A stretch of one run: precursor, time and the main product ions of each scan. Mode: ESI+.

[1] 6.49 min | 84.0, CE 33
83.8  100

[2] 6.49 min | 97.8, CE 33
55.0  1 | 68.9  1 | 69.9  1 | 97.9  100

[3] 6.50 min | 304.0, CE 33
111.0  3 | 199.1  27 | 286.2  25 | 286.9  100

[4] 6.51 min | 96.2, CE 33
78.8  1 | 95.8  100

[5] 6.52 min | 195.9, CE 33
163.1  5 | 163.9  100 | 181.7  4

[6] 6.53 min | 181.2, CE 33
132.0  4 | 133.0  61 | 134.0  100 | 135.1  29 | 136.0  3 |
148.9  13 | 160.9  3 | 162.2  6 | 163.0  29 | 164.1  6

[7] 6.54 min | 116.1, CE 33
83.9  100 | 86.9  2 | 88.0  2 | 96.9  8 | 97.9  3 |
115.9  87

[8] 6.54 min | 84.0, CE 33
74.0  1 | 83.8  100

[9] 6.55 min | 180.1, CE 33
123.1  2 | 132.0  15 | 132.9  100 | 134.0  99 | 135.1  24 |
137.1  2 | 146.9  5 | 148.0  5 | 151.0  7 | 151.9  3 |
160.9  10 | 162.1  13 | 163.0  93 | 180.2  3

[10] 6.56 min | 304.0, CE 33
111.1  3 | 199.1  26 | 286.3  27 | 287.0  100

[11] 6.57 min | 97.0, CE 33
95.9  47 | 96.9  100

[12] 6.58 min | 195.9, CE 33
163.9  100 | 181.6  5

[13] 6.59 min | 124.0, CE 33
67.9  9 | 94.9  3 | 106.3  9 | 106.9  100 | 123.9  72

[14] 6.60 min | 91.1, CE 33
89.9  100 | 91.0  21

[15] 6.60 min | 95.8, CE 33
94.9  100 | 95.9  84

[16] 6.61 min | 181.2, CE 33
133.0  65 | 134.0  100 | 135.1  25 | 136.1  2 | 148.9  10 |
160.8  2 | 162.2  6 | 163.1  20 | 164.0  3

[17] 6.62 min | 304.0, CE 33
111.0  2 | 199.1  27 | 272.1  2 | 286.2  24 | 286.9  100

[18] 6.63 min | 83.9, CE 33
83.8  100

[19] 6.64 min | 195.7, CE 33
163.2  14 | 163.8  100 | 177.1  3 | 178.0  2 | 181.7  6

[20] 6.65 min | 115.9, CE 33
83.8  100 | 86.9  3 | 88.0  3 | 96.9  11 | 98.0  3 |
115.9  86

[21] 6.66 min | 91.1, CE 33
89.9  100 | 90.8  19

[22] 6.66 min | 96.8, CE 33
69.0  1 | 79.0  1 | 96.9  100

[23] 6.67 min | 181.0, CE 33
132.0  4 | 132.9  56 | 134.0  100 | 135.0  21 | 149.0  15 |
160.8  2 | 161.9  5 | 162.9  38 | 164.0  4

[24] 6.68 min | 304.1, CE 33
111.0  3 | 199.1  22 | 286.1  17 | 286.8  100

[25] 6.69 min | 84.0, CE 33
83.8  100

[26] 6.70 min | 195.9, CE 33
163.0  6 | 163.9  100 | 178.2  2 | 181.8  5

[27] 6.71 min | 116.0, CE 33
83.8  100 | 86.8  3 | 87.9  2 | 97.0  11 | 98.1  4 |
115.9  82

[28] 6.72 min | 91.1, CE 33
73.9  3 | 91.0  100

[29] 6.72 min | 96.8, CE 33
68.0  1 | 68.9  1 | 79.0  1 | 96.8  100

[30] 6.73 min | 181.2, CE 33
132.0  3 | 133.0  59 | 134.0  100 | 135.1  29 | 136.1  3 |
148.9  19 | 160.8  2 | 161.9  6 | 163.0  22 | 164.0  4

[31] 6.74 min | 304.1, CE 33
199.2  21 | 285.3  2 | 286.2  8 | 286.8  100

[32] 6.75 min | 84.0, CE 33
83.9  100

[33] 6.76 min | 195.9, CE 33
163.2  14 | 163.9  100 | 177.2  3 | 178.1  2 | 181.9  4

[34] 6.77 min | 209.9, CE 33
134.0  2 | 135.0  2 | 163.9  7 | 177.9  100 | 191.0  3 |
192.1  3 | 193.1  6 | 195.7  6

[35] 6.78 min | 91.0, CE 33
72.9  3 | 91.0  100

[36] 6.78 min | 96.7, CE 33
55.0  1 | 97.0  100

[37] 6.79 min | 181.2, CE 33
131.9  3 | 132.9  58 | 134.0  100 | 135.0  28 | 135.9  3 |
148.9  16 | 160.8  2 | 162.1  6 | 163.0  25 | 164.1  4

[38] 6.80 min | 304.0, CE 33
110.9  3 | 199.1  31 | 272.1  2 | 285.4  4 | 286.5  45 |
287.1  100

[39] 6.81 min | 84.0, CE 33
83.0  2 | 83.9  100

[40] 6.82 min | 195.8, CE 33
163.1  20 | 163.9  100 | 177.1  4 | 178.0  5 | 178.9  2 |
181.7  6

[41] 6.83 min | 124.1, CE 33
67.8  7 | 94.9  2 | 106.1  4 | 106.9  100 | 123.9  59

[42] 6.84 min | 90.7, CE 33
61.9  3 | 72.0  2 | 73.0  3 | 73.9  1 | 90.9  100

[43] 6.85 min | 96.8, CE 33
78.9  3 | 97.0  100

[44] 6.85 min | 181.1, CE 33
132.1  4 | 133.1  63 | 134.1  100 | 135.0  24 | 148.9  13 |
162.2  8 | 163.0  29 | 164.1  4

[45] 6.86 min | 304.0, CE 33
111.1  3 | 199.0  24 | 286.1  13 | 286.8  100

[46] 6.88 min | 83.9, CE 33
56.0  1 | 83.9  100

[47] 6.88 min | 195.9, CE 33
163.2  31 | 164.0  100 | 177.0  7 | 178.0  10 | 179.0  8 |
181.3  2 | 182.0  4

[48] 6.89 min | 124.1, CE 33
67.9  9 | 106.2  5 | 107.0  100 | 123.9  59

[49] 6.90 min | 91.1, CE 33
73.0  6 | 74.0  5 | 90.9  100

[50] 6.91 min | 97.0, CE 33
78.8  2 | 96.9  100

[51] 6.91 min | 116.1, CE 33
83.8  100 | 86.9  2 | 88.0  3 | 96.9  5 | 99.0  3 |
115.9  75

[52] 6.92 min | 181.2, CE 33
132.2  5 | 133.0  51 | 134.1  100 | 135.0  34 | 136.0  4 |
149.0  10 | 160.9  2 | 162.1  8 | 163.0  22 | 164.0  6

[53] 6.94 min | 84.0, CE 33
83.9  100

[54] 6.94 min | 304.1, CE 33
111.0  2 | 199.0  21 | 286.0  15 | 286.9  100

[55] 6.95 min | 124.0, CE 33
67.9  7 | 106.2  7 | 107.0  100 | 123.9  61

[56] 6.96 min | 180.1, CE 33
123.0  3 | 132.0  9 | 133.0  66 | 134.0  69 | 135.1  21 |
146.8  6 | 147.9  3 | 151.0  7 | 151.9  3 | 160.9  11 |
161.9  14 | 163.0  100 | 180.0  3

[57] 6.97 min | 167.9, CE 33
83.9  27 | 84.9  7 | 111.0  3 | 121.0  31 | 122.1  17 |
123.1  6 | 125.0  6 | 129.9  3 | 131.1  3 | 131.9  5 |
134.8  10 | 135.9  4 | 139.0  12 | 140.0  25 | 149.0  39 |
150.0  100 | 151.1  69 | 167.9  8

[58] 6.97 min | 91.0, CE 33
73.1  4 | 90.9  100

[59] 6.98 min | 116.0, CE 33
83.9  100 | 86.8  2 | 88.0  2 | 96.9  7 | 116.0  70

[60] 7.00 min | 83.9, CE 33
82.9  1 | 83.8  100

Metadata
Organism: Nicotiana tabacum
This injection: strain: White Burley; material: leaf; method: LC-MS positive ion mode, Thermo LTQ
Title: M-CMV infected Nicotiana tabacum
